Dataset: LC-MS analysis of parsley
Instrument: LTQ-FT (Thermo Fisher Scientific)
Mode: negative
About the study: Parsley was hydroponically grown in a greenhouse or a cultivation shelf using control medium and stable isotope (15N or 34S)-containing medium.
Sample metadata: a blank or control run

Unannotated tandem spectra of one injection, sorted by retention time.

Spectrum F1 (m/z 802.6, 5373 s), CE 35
(437.4 9%) / (461.5 8%) / (473.1 2%) / (504.8 3%) / (535.4 5%) / (567.4 5%) / (635.5 2%) / (661.7 3%) / (735.1 3%) / (738.7 2%) / (742.7 35%) / (743.6 100%) / (746.9 3%) / (757.0 8%) / (757.6 9%) / (759.6 2%) / (761.9 2%) / (765.2 4%) / (785.4 4%) / (786.5 4%)

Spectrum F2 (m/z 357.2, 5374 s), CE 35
(171.0 3%) / (173.2 2%) / (185.1 2%) / (187.0 3%) / (199.1 2%) / (213.0 1%) / (215.1 3%) / (217.1 1%) / (227.3 2%) / (229.1 5%) / (243.3 4%) / (257.2 5%) / (259.0 2%) / (271.4 7%) / (273.1 2%) / (283.1 3%) / (285.2 5%) / (287.4 1%) / (297.3 5%) / (299.3 5%) / (301.2 3%) / (311.3 2%) / (313.2 2%) / (315.2 4%) / (321.4 4%) / (323.3 2%) / (339.3 100%) / (340.1 1%) / (341.4 9%)

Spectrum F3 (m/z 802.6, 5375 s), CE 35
(390.1 2%) / (451.4 3%) / (456.3 1%) / (469.5 4%) / (472.4 2%) / (517.8 4%) / (718.1 1%) / (735.1 2%) / (742.6 100%) / (744.4 3%) / (751.4 1%) / (756.3 5%) / (779.3 3%) / (781.9 3%) / (784.0 13%) / (793.0 3%) / (802.7 8%)

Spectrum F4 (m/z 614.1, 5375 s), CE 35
(181.0 5%) / (233.0 13%) / (255.5 11%) / (285.5 24%) / (302.9 79%) / (353.4 11%) / (402.7 23%) / (406.2 46%) / (449.6 47%) / (476.1 8%) / (503.6 28%) / (517.2 17%) / (518.5 24%) / (523.9 15%) / (524.9 22%) / (528.4 50%) / (531.3 12%) / (533.0 58%) / (534.2 17%) / (546.3 100%) / (551.6 74%) / (553.4 10%) / (555.4 17%) / (568.3 44%) / (569.1 36%) / (570.3 87%) / (576.2 14%) / (577.7 55%) / (581.4 22%) / (594.1 16%) / (594.7 25%) / (595.5 49%) / (596.5 68%) / (605.2 13%)

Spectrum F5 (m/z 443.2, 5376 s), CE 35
(199.2 9%) / (225.1 26%) / (242.8 8%) / (253.3 20%) / (255.4 9%) / (270.9 27%) / (277.5 13%) / (293.2 72%) / (294.1 31%) / (295.3 17%) / (324.2 25%) / (329.2 10%) / (335.3 17%) / (337.3 37%) / (351.7 16%) / (353.2 82%) / (355.3 25%) / (358.4 17%) / (370.9 30%) / (375.1 15%) / (380.7 10%) / (381.6 15%) / (383.5 14%) / (385.3 27%) / (387.3 100%) / (388.4 9%) / (389.4 40%) / (393.0 12%) / (396.1 35%) / (397.1 56%) / (398.4 26%) / (399.2 25%) / (406.3 12%) / (407.5 55%) / (411.2 26%) / (425.3 75%)

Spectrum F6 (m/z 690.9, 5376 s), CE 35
(226.9 3%) / (282.4 8%) / (369.2 11%) / (401.1 5%) / (402.3 12%) / (455.2 9%) / (500.3 4%) / (562.8 2%) / (576.3 10%) / (582.0 7%) / (603.6 11%) / (615.3 4%) / (624.8 6%) / (629.2 9%) / (642.8 9%) / (644.4 38%) / (645.1 11%) / (649.7 1%) / (654.4 33%) / (662.2 5%) / (663.6 2%) / (667.3 12%) / (672.6 100%) / (673.9 15%)

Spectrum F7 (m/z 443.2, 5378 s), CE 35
(160.8 6%) / (197.2 10%) / (199.3 6%) / (225.3 6%) / (229.2 21%) / (233.0 7%) / (241.5 20%) / (243.2 11%) / (249.3 17%) / (259.4 33%) / (261.2 7%) / (269.2 14%) / (270.8 7%) / (277.4 9%) / (285.2 14%) / (293.0 83%) / (294.0 11%) / (324.0 25%) / (329.3 8%) / (337.0 15%) / (353.4 50%) / (355.0 11%) / (371.0 32%) / (372.8 8%) / (374.0 8%) / (375.1 12%) / (387.3 100%) / (389.0 47%) / (393.3 12%) / (397.4 10%) / (399.2 21%) / (407.6 17%) / (420.6 4%) / (424.4 42%) / (425.4 73%) / (427.5 10%)

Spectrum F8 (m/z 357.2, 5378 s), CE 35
(169.0 1%) / (171.1 1%) / (173.2 4%) / (185.1 3%) / (187.1 4%) / (199.1 1%) / (201.1 4%) / (215.1 4%) / (217.0 2%) / (227.3 2%) / (229.3 4%) / (231.2 2%) / (243.2 5%) / (245.4 2%) / (255.3 1%) / (257.2 3%) / (259.3 3%) / (269.0 2%) / (271.3 4%) / (273.5 1%) / (283.5 1%) / (285.2 8%) / (287.4 3%) / (295.3 2%) / (297.3 6%) / (299.3 9%) / (301.4 1%) / (310.8 2%) / (313.4 5%) / (315.2 4%) / (321.5 3%) / (323.4 9%) / (338.6 8%) / (339.3 100%) / (341.4 15%)

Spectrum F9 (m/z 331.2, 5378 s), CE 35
(100.9 2%) / (133.0 2%) / (181.2 2%) / (183.1 1%) / (201.0 5%) / (217.5 2%) / (219.3 5%) / (227.2 2%) / (235.3 2%) / (247.0 2%) / (251.3 18%) / (253.3 5%) / (254.8 4%) / (261.4 3%) / (263.2 1%) / (267.0 1%) / (268.2 57%) / (269.2 8%) / (271.1 6%) / (277.2 4%) / (285.1 30%) / (285.9 1%) / (287.4 3%) / (288.2 3%) / (289.2 9%) / (295.2 3%) / (302.9 2%) / (305.1 7%) / (311.4 7%) / (313.2 100%) / (313.9 6%)

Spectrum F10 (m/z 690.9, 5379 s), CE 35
(239.0 14%) / (312.1 6%) / (358.2 11%) / (375.0 3%) / (389.0 13%) / (390.0 3%) / (393.1 7%) / (455.1 12%) / (532.2 3%) / (578.6 13%) / (588.9 9%) / (604.5 9%) / (625.7 7%) / (626.3 6%) / (629.6 9%) / (634.5 3%) / (637.6 2%) / (644.7 27%) / (652.4 13%) / (653.0 8%) / (656.9 5%) / (663.0 8%) / (672.2 29%) / (673.1 64%) / (676.9 4%) / (691.1 100%)

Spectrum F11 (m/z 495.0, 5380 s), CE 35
(215.2 1%) / (383.2 1%) / (431.1 27%) / (432.1 100%) / (435.0 1%) / (450.0 1%) / (451.5 1%) / (452.3 3%) / (457.2 2%) / (459.2 5%) / (477.5 9%) / (478.2 3%) / (480.2 2%)

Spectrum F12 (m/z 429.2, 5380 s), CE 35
(163.2 4%) / (200.9 6%) / (231.1 5%) / (241.6 8%) / (242.6 6%) / (243.3 10%) / (255.3 9%) / (263.3 18%) / (283.1 6%) / (297.4 3%) / (325.4 14%) / (327.3 7%) / (330.5 6%) / (339.3 35%) / (341.4 100%) / (343.1 30%) / (354.1 9%) / (357.4 46%) / (364.3 14%) / (365.6 8%) / (367.3 6%) / (369.4 9%) / (371.2 5%) / (376.2 8%) / (383.4 22%) / (385.0 27%) / (390.9 4%) / (394.0 4%) / (396.4 10%) / (397.4 12%) / (401.6 10%) / (409.5 7%) / (410.7 35%) / (411.5 29%) / (412.1 7%) / (413.2 3%)

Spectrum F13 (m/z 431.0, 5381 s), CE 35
(129.0 5%) / (130.2 3%) / (169.0 100%) / (170.1 3%) / (187.1 2%) / (209.3 2%) / (219.0 8%) / (231.0 13%) / (257.2 17%) / (281.1 90%) / (282.1 12%) / (289.2 3%) / (303.2 3%) / (310.3 3%) / (323.5 7%) / (339.3 31%) / (341.4 25%) / (344.4 3%) / (353.5 3%) / (358.7 2%) / (359.5 2%) / (361.9 3%) / (364.2 4%) / (369.3 5%) / (381.3 2%) / (385.4 4%) / (387.3 7%) / (389.0 4%) / (399.3 4%) / (403.2 5%) / (404.4 3%) / (405.3 2%) / (411.2 4%) / (413.3 20%) / (414.4 10%) / (431.1 48%)

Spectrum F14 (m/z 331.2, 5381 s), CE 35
(159.1 3%) / (211.1 2%) / (213.2 2%) / (235.2 2%) / (238.8 2%) / (251.3 25%) / (253.3 13%) / (261.4 13%) / (262.9 3%) / (268.1 10%) / (269.1 14%) / (271.7 7%) / (275.4 1%) / (285.1 56%) / (286.9 5%) / (289.4 1%) / (295.3 2%) / (305.3 2%) / (311.3 2%) / (313.3 100%) / (314.3 1%) / (315.4 3%) / (331.2 6%)

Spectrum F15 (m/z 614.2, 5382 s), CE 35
(345.3 5%) / (355.3 7%) / (377.3 14%) / (383.9 18%) / (402.1 17%) / (417.6 33%) / (515.4 26%) / (519.4 33%) / (522.5 22%) / (533.7 36%) / (567.3 71%) / (568.2 100%) / (570.2 51%) / (578.6 13%) / (590.0 31%) / (593.9 19%) / (595.1 5%) / (595.9 48%) / (596.8 28%) / (601.0 29%)

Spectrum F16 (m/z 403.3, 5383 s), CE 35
(150.0 2%) / (150.8 4%) / (152.9 2%) / (171.5 4%) / (173.2 3%) / (182.8 2%) / (199.2 5%) / (226.1 3%) / (233.1 2%) / (260.3 1%) / (289.0 2%) / (291.4 2%) / (303.1 7%) / (306.9 3%) / (309.3 5%) / (326.7 4%) / (335.2 20%) / (337.0 3%) / (339.3 88%) / (340.2 9%) / (341.3 4%) / (344.3 2%) / (357.1 100%) / (359.2 9%) / (367.1 36%) / (384.6 14%) / (385.3 85%) / (386.3 7%) / (387.4 80%) / (388.5 2%) / (393.9 4%) / (396.2 5%)

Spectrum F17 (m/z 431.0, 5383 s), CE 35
(153.0 3%) / (168.9 77%) / (169.9 13%) / (197.2 7%) / (219.1 3%) / (232.1 7%) / (233.0 3%) / (244.4 11%) / (257.3 12%) / (262.5 4%) / (266.3 3%) / (277.3 3%) / (281.0 100%) / (282.2 22%) / (323.2 4%) / (333.3 10%) / (334.5 10%) / (335.4 5%) / (339.3 45%) / (341.4 22%) / (343.4 24%) / (351.3 4%) / (355.4 5%) / (359.5 5%) / (369.1 4%) / (385.8 7%) / (387.2 13%) / (388.2 6%) / (394.1 6%) / (395.2 13%) / (401.7 3%) / (411.2 9%) / (413.5 42%) / (415.5 16%) / (417.4 8%) / (431.1 16%)

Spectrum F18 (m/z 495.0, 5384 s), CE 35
(431.0 72%) / (432.1 100%) / (450.0 1%) / (458.4 1%) / (459.9 1%) / (477.5 6%) / (478.6 1%)

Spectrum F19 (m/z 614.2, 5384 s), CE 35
(227.4 4%) / (277.2 18%) / (281.7 20%) / (286.4 9%) / (336.3 18%) / (362.2 6%) / (370.4 17%) / (387.3 7%) / (405.3 8%) / (419.2 8%) / (451.7 7%) / (504.7 6%) / (534.7 20%) / (535.8 3%) / (540.5 12%) / (552.3 10%) / (568.2 27%) / (569.9 45%) / (570.9 28%) / (577.9 9%) / (581.5 6%) / (585.2 6%) / (587.9 8%) / (595.1 19%) / (596.0 43%) / (596.7 17%) / (605.2 100%)

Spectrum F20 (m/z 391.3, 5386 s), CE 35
(299.3 9%) / (316.9 1%) / (318.3 1%) / (327.4 23%) / (337.2 6%) / (344.7 9%) / (345.4 100%) / (347.5 2%) / (373.3 44%) / (374.7 4%) / (375.4 3%) / (391.5 3%)

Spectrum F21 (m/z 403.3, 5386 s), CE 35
(171.2 2%) / (205.3 3%) / (241.3 2%) / (255.4 10%) / (261.4 1%) / (279.7 8%) / (289.4 1%) / (311.5 6%) / (317.1 13%) / (319.3 3%) / (339.4 53%) / (340.5 3%) / (346.9 8%) / (349.1 2%) / (353.1 5%) / (357.1 100%) / (359.2 6%) / (362.2 5%) / (364.9 2%) / (368.1 2%) / (375.1 3%) / (384.5 25%) / (385.4 88%) / (386.2 2%) / (387.5 56%) / (394.0 3%) / (397.3 6%)

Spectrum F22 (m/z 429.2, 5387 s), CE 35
(141.1 13%) / (144.9 9%) / (160.9 11%) / (176.0 8%) / (217.3 12%) / (229.3 5%) / (246.2 5%) / (247.3 2%) / (255.3 6%) / (277.6 9%) / (280.4 3%) / (311.5 11%) / (323.0 13%) / (325.2 14%) / (327.4 2%) / (328.0 2%) / (339.4 90%) / (341.4 64%) / (343.0 24%) / (347.2 4%) / (357.3 4%) / (365.1 8%) / (367.0 15%) / (367.6 6%) / (373.1 5%) / (383.1 24%) / (385.2 13%) / (385.9 16%) / (392.0 4%) / (399.0 5%) / (409.2 6%) / (409.9 10%) / (411.1 100%) / (412.0 4%) / (413.3 18%) / (414.5 6%)

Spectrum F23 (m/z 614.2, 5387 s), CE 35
(255.2 10%) / (281.1 11%) / (285.2 19%) / (389.7 11%) / (511.0 49%) / (517.9 100%) / (529.3 10%) / (530.1 13%) / (546.0 9%) / (548.3 16%) / (553.5 4%) / (558.3 12%) / (567.6 35%) / (568.6 61%) / (577.6 5%) / (578.4 16%) / (579.5 8%) / (582.3 13%) / (584.2 11%) / (585.9 21%) / (595.7 87%) / (597.5 19%) / (604.3 22%) / (614.1 71%)

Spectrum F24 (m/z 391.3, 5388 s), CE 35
(159.0 2%) / (176.9 2%) / (229.0 1%) / (258.9 1%) / (297.4 1%) / (299.4 7%) / (317.0 1%) / (318.7 3%) / (327.3 23%) / (334.0 2%) / (337.2 5%) / (343.3 1%) / (345.3 100%) / (347.1 1%) / (359.6 1%) / (371.4 6%) / (373.3 51%) / (374.4 3%) / (375.4 8%) / (383.2 1%)

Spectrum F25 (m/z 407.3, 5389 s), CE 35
(329.3 3%) / (343.4 7%) / (389.4 100%)

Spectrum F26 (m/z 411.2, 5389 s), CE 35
(142.9 4%) / (211.3 7%) / (213.3 4%) / (237.5 4%) / (245.4 5%) / (253.0 6%) / (268.4 2%) / (281.4 18%) / (317.4 3%) / (319.4 3%) / (321.5 2%) / (325.3 2%) / (335.2 2%) / (339.4 100%) / (340.4 3%) / (341.3 10%) / (351.3 2%) / (353.2 5%) / (354.0 1%) / (357.4 33%) / (363.3 7%) / (364.6 4%) / (365.3 13%) / (367.2 41%) / (368.5 5%) / (374.2 8%) / (383.0 2%) / (390.4 8%) / (391.4 3%) / (392.3 17%) / (393.3 37%) / (394.1 3%) / (395.3 26%) / (401.7 12%) / (405.4 2%) / (411.1 5%)

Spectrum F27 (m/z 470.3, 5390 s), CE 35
(195.3 2%) / (201.0 2%) / (204.0 1%) / (207.1 2%) / (241.0 4%) / (245.3 2%) / (300.5 5%) / (323.1 4%) / (327.1 3%) / (366.2 2%) / (371.0 5%) / (379.1 4%) / (389.1 2%) / (396.4 3%) / (397.8 2%) / (408.6 5%) / (416.1 2%) / (424.4 13%) / (426.2 100%) / (427.1 7%) / (433.4 28%) / (434.4 38%) / (437.2 2%) / (441.8 2%) / (451.3 37%) / (452.5 18%) / (453.5 6%) / (455.4 13%)

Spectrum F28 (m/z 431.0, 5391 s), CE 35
(145.0 2%) / (168.9 84%) / (170.0 4%) / (231.1 8%) / (257.2 1%) / (271.4 1%) / (281.0 100%) / (282.1 1%) / (311.9 3%) / (339.3 2%) / (342.2 3%) / (356.9 1%) / (370.5 1%) / (376.4 1%) / (386.6 5%) / (395.3 1%) / (399.2 1%) / (411.6 1%) / (412.4 3%) / (413.4 3%) / (430.9 2%)

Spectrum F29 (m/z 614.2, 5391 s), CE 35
(213.2 10%) / (255.1 6%) / (281.7 16%) / (285.1 9%) / (297.1 11%) / (329.8 21%) / (339.4 21%) / (353.9 7%) / (396.3 14%) / (402.2 10%) / (421.6 8%) / (491.4 19%) / (494.4 3%) / (504.2 34%) / (513.6 7%) / (515.5 21%) / (517.4 18%) / (518.5 10%) / (534.8 21%) / (535.8 18%) / (541.5 15%) / (542.4 43%) / (546.3 11%) / (550.3 11%) / (567.6 67%) / (568.4 47%) / (570.4 10%) / (588.8 37%) / (595.0 24%) / (595.9 100%) / (596.7 6%) / (599.1 19%)

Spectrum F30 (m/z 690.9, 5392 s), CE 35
(227.3 12%) / (233.8 4%) / (280.3 6%) / (362.3 8%) / (381.5 6%) / (402.1 5%) / (416.3 7%) / (463.1 6%) / (472.5 8%) / (483.3 24%) / (550.8 14%) / (581.3 22%) / (595.3 8%) / (606.9 9%) / (608.1 14%) / (611.8 10%) / (619.8 9%) / (623.6 28%) / (627.7 11%) / (636.1 24%) / (644.0 8%) / (644.9 99%) / (654.7 21%) / (655.7 8%) / (670.0 9%) / (671.9 38%) / (673.0 100%) / (674.8 18%) / (690.8 92%)

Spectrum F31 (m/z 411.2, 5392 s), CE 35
(159.0 3%) / (159.8 3%) / (215.0 2%) / (223.2 9%) / (227.4 1%) / (269.4 9%) / (279.4 1%) / (281.4 9%) / (291.3 4%) / (301.3 6%) / (305.1 1%) / (323.4 4%) / (325.3 4%) / (337.4 8%) / (339.4 100%) / (341.4 8%) / (349.4 21%) / (351.5 14%) / (353.2 12%) / (354.1 3%) / (357.3 14%) / (359.9 2%) / (365.1 5%) / (367.1 36%) / (368.5 1%) / (369.7 3%) / (375.2 23%) / (376.1 2%) / (382.9 6%) / (390.3 4%) / (391.9 3%) / (392.5 24%) / (393.3 42%) / (395.0 17%) / (395.6 5%) / (411.1 2%)

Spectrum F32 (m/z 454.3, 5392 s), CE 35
(366.5 1%) / (408.3 100%) / (410.3 2%) / (435.4 2%) / (436.1 4%)

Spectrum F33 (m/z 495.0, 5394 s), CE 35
(431.1 100%)

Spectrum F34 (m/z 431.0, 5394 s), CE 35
(168.9 100%) / (219.0 2%) / (231.0 12%) / (243.0 2%) / (257.5 1%) / (262.2 1%) / (281.0 97%) / (282.2 2%) / (331.1 1%) / (340.4 3%) / (356.1 1%) / (368.0 2%) / (371.0 3%) / (385.3 2%) / (387.2 1%) / (411.1 3%) / (412.6 7%) / (413.3 9%) / (414.4 2%) / (431.1 3%)

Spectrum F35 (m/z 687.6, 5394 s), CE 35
(287.3 3%) / (381.3 5%) / (425.9 2%) / (444.5 4%) / (462.3 1%) / (559.2 2%) / (573.4 1%) / (599.1 1%) / (606.4 1%) / (622.1 2%) / (625.4 1%) / (626.1 5%) / (627.3 3%) / (631.1 4%) / (641.8 100%) / (651.0 4%) / (665.3 2%) / (668.5 1%) / (669.3 9%) / (671.0 4%) / (672.1 2%) / (677.8 6%) / (683.4 4%) / (687.7 11%)

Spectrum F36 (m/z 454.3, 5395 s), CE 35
(407.3 8%) / (408.4 100%) / (435.8 4%)

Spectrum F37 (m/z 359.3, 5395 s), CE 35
(312.7 1%) / (325.4 1%) / (340.6 9%) / (341.3 100%) / (343.4 4%)

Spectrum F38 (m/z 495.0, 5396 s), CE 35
(431.1 100%)

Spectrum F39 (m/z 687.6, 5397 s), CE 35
(345.3 1%) / (373.0 1%) / (433.7 2%) / (470.2 2%) / (497.3 4%) / (546.5 4%) / (560.7 2%) / (570.2 1%) / (601.7 2%) / (619.2 3%) / (625.3 1%) / (634.2 1%) / (640.5 3%) / (641.8 100%) / (650.6 1%) / (667.2 2%) / (669.6 4%) / (670.5 5%) / (671.4 8%)

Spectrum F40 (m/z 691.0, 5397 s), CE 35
(366.3 24%) / (378.3 20%) / (381.1 36%) / (451.9 17%) / (455.4 18%) / (507.0 17%) / (601.5 44%) / (616.4 6%) / (617.0 4%) / (621.8 36%) / (623.0 21%) / (626.4 6%) / (644.2 24%) / (644.9 68%) / (646.0 80%) / (646.7 16%) / (653.7 8%) / (656.8 17%) / (663.1 13%) / (663.8 16%) / (672.1 100%) / (673.0 51%) / (674.7 39%) / (681.7 18%) / (684.4 17%)
